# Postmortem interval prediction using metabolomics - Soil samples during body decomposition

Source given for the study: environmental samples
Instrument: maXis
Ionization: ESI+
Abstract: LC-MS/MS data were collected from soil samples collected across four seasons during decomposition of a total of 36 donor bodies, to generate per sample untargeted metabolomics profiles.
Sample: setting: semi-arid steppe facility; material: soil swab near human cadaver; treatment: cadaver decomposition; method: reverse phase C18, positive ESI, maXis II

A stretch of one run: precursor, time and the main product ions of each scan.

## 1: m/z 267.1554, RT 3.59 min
91.056 95
123.041 80
154.173 32
161.127 18
185.120 60
205.122 86
209.096 65
215.094 60
215.183 51
220.911 36
223.160 68
231.102 33
232.028 68
239.041 66
239.126 71
245.068 102
249.138 38
250.146 74
259.117 108
263.110 74
265.028 98
267.154 999

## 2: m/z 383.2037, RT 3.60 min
91.056 130
107.085 97
123.042 427
135.070 103
137.058 103
167.069 97
205.122 95
207.131 101
209.117 132
209.155 95
212.144 120
225.091 95
234.093 101
235.145 122
262.208 124
287.208 105
290.202 101
293.127 95
298.096 99
325.160 99
332.175 97
336.182 114
347.157 114
363.266 105
366.251 105
381.185 322
381.224 388
383.206 999

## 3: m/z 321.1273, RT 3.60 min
95.079 362
123.027 495
123.888 106
125.063 592
126.028 530
135.081 468
137.058 362
163.111 725
171.139 601
178.987 433
183.106 300
185.047 433
185.089 407
211.146 999
219.051 345
221.160 318
249.142 610
259.098 654
265.110 468
273.171 389
281.102 362
285.064 203
285.088 407
287.173 371
313.068 698
319.050 424
319.098 619
319.157 442

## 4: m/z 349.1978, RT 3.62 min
137.059 51
149.098 56
154.094 106
155.108 60
163.076 79
183.094 50
195.140 75
205.102 73
207.101 50
211.128 66
221.145 61
245.076 43
245.171 45
248.191 51
251.023 48
261.031 58
287.217 56
291.148 54
293.147 49
299.189 61
307.161 61
314.244 59
322.163 62
323.846 64
330.172 50
347.184 73
347.245 74
349.199 999

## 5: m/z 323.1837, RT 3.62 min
99.038 666
121.060 719
125.096 866
129.070 560
143.058 520
165.031 666
190.090 586
195.057 706
203.185 733
206.927 866
207.094 586
211.020 719
226.111 892
233.112 573
237.125 586
248.000 560
249.151 892
265.245 719
269.160 999
271.091 560
288.119 626
305.150 560
305.173 679
306.138 879
307.135 626
313.078 773
317.094 746
321.141 666

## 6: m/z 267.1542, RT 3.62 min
105.072 62
121.103 46
141.089 56
151.115 80
157.060 65
179.087 56
180.126 75
183.093 59
188.076 56
189.181 65
191.105 80
191.136 82
193.040 70
195.103 84
213.994 42
230.116 74
231.129 28
234.996 31
239.076 52
249.109 103
249.151 19
249.185 57
251.151 32
265.105 87
265.142 55
265.256 37
267.156 999

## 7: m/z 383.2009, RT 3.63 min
105.060 152
123.041 270
163.044 128
167.060 372
167.076 204
179.072 152
181.078 128
183.084 126
183.106 140
203.144 154
207.052 116
215.097 197
233.083 126
251.149 126
267.128 119
271.038 140
283.114 287
285.160 116
303.057 123
323.167 216
327.187 190
329.176 119
364.236 183
365.139 123
366.184 133
381.130 178
381.189 857
383.202 999

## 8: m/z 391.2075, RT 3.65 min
99.039 75
111.077 48
138.101 59
149.024 49
149.064 49
149.135 51
171.101 70
182.014 51
189.086 51
207.107 58
222.116 46
233.104 66
235.112 48
243.143 47
245.141 87
249.067 62
251.117 76
258.104 48
279.163 56
291.181 53
357.172 45
373.104 50
373.155 61
373.211 128
389.159 60
389.196 48
389.243 132
391.210 999

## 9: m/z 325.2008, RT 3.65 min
97.103 222
99.045 282
109.060 196
177.072 389
180.106 316
185.094 205
188.060 222
193.064 222
198.017 213
202.138 205
210.964 243
221.146 222
235.164 295
247.137 226
262.094 201
265.227 260
269.177 252
277.092 290
283.268 290
284.096 248
289.185 269
291.175 218
293.204 256
307.195 282
307.251 213
323.148 606
323.184 341
325.202 999

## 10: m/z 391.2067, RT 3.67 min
97.056 57
122.096 55
167.025 52
183.099 55
203.095 52
219.103 63
225.069 58
227.127 67
233.085 75
245.145 59
249.078 58
285.086 50
297.015 50
300.109 51
305.179 53
319.138 55
329.061 48
337.031 66
355.161 60
355.255 56
372.254 57
373.178 52
374.165 58
374.194 52
389.169 55
389.201 84
389.249 338
391.207 999

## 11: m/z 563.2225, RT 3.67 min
123.080 21
165.040 21
233.077 24
249.113 174
249.146 36
250.107 31
251.114 38
267.113 22
309.151 20
335.138 27
336.127 21
337.002 22
337.102 999
338.106 244
339.117 27
354.015 20
365.127 43
507.247 32

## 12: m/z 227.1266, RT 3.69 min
95.069 26
95.082 46
97.096 42
107.082 55
125.104 54
127.080 54
127.112 53
135.122 64
149.063 68
151.107 37
153.092 56
153.186 62
155.085 55
163.066 13
163.114 142
191.089 48
191.108 72
191.147 47
193.041 50
197.084 52
200.995 69
208.144 64
209.031 38
209.184 67
210.188 38
227.124 999

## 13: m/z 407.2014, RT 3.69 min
127.075 61
156.104 53
159.123 59
163.080 79
167.045 55
177.092 48
179.024 68
211.037 51
224.074 48
233.079 127
242.965 53
249.087 63
250.298 52
251.072 101
251.120 199
265.141 105
271.005 50
283.061 56
309.148 54
315.184 55
363.181 81
363.213 50
371.175 53
391.198 50
395.273 61
405.178 109
405.239 112
407.205 999

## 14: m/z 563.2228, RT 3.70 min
122.103 80
127.113 73
143.104 80
155.088 88
181.870 102
200.143 74
217.069 117
233.080 118
249.111 202
253.057 70
261.049 76
288.124 97
301.990 100
335.154 112
337.058 271
337.103 999
338.094 234
339.066 108
339.098 68
351.215 76
365.139 205
367.152 66
392.208 70
397.102 69
421.140 112
505.234 84
507.260 84
561.278 92

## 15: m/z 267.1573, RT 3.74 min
154.030 521
163.075 399
163.109 577
167.078 444
171.118 500
175.114 500
183.100 388
191.103 277
191.175 399
197.115 588
203.016 399
206.148 466
213.132 621
225.170 177
239.059 244
247.239 610
248.193 366
248.239 555
249.073 999
263.067 444
265.079 477
265.192 455

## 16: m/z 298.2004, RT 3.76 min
97.031 109
109.069 83
111.085 144
126.086 95
128.075 105
136.128 83
149.093 106
153.059 100
155.107 89
172.128 137
173.116 134
177.052 80
201.098 126
218.150 89
220.134 92
222.151 95
229.075 103
234.164 87
235.176 153
240.114 120
257.212 195
271.066 87
275.078 112
279.158 151
280.137 108
280.168 92
289.097 94
298.200 999

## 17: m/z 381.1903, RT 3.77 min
110.966 180
134.092 201
165.092 339
179.051 125
191.064 268
197.004 130
207.133 226
209.078 184
209.102 142
250.054 184
265.180 159
299.168 155
305.146 150
307.139 209
309.200 167
316.144 159
322.171 192
333.183 184
343.224 171
347.186 247
355.086 176
358.215 226
363.246 192
365.175 297
379.153 364
379.177 460
379.206 945
381.192 999

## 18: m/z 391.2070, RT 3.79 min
81.074 140
149.018 178
160.955 86
165.112 102
167.078 98
169.053 111
171.104 115
211.131 133
211.160 95
228.130 93
233.079 104
235.081 78
235.118 96
251.123 91
252.121 93
253.128 91
261.054 78
277.110 102
289.085 89
290.130 80
325.144 116
333.156 89
334.171 95
357.260 127
361.241 153
389.143 86
389.199 262
391.211 999

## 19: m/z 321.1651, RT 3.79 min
105.035 60
139.099 52
171.031 53
183.100 53
187.146 63
203.041 49
204.063 46
245.085 52
247.035 51
259.058 67
276.152 46
283.077 56
284.167 75
289.096 45
293.136 92
303.225 81
304.184 49
305.166 36
319.106 152
319.141 132
321.163 999

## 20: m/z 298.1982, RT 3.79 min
105.072 461
123.117 444
138.116 410
149.062 393
154.126 401
165.122 453
172.133 401
173.137 529
181.059 521
183.142 529
202.103 546
202.159 427
203.143 436
207.185 461
223.136 478
239.234 546
248.115 393
252.068 546
252.171 393
253.139 401
257.246 769
273.090 487
275.265 683
279.104 632
279.129 538
280.197 820
281.168 999
281.209 504

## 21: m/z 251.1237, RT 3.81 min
95.086 107
107.085 53
109.096 87
119.079 79
157.074 65
183.145 84
191.101 90
203.037 76
204.132 85
216.027 121
233.183 110
235.097 84
235.135 36
247.072 99
248.045 57
249.136 81
251.123 999

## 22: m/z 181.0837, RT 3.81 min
125.063 171
145.092 118
156.140 130
159.973 424
163.063 179
163.080 220
164.083 334
165.043 224
176.978 143
181.081 999

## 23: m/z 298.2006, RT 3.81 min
123.080 453
139.076 555
145.136 527
159.080 490
164.118 610
167.111 536
172.135 999
173.103 573
177.150 453
181.149 527
193.103 730
194.063 610
213.094 546
219.174 462
221.033 472
233.147 518
237.229 712
239.172 647
250.107 500
253.090 462
254.108 666
257.230 675
257.268 638
263.204 536
263.246 481
279.112 481
280.199 647
281.129 546

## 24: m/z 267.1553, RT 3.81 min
125.063 180
163.092 113
193.108 99
209.126 90
214.131 151
215.054 106
231.133 180
233.175 77
249.112 83
249.125 97
250.093 110
250.138 113
251.140 120
251.194 110
262.941 52
263.075 81
267.154 999

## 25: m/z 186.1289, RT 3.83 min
75.059 190
105.033 113
123.121 154
124.091 160
127.089 72
151.109 121
163.079 201
163.116 319
165.210 96
167.069 102
167.112 127
168.105 88
181.126 300
181.937 184
186.130 999

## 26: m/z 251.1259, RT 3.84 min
95.089 242
137.129 132
151.114 126
168.073 174
189.174 147
190.962 147
198.010 182
199.041 108
205.160 135
205.201 180
209.054 111
233.118 144
235.126 182
247.053 123
251.125 999

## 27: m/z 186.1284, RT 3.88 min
93.065 320
97.097 93
105.027 89
121.065 105
128.096 337
135.076 164
143.108 139
145.025 194
163.105 999
163.964 122
164.113 202
166.187 51
169.121 135
181.129 784
186.125 662

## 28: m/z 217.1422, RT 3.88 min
93.072 153
97.062 138
105.033 570
119.090 193
122.107 118
125.129 95
127.838 115
135.120 230
136.120 121
153.117 161
182.042 118
183.018 176
195.049 199
197.007 170
199.145 167
202.100 164
214.940 144
215.023 210
217.139 999

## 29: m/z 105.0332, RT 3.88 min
103.388 999

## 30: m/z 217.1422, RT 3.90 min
93.064 493
106.023 299
107.075 253
135.116 415
160.990 571
162.015 435
173.086 299
178.988 273
181.120 428
197.002 999
198.173 279
214.998 279
215.021 234
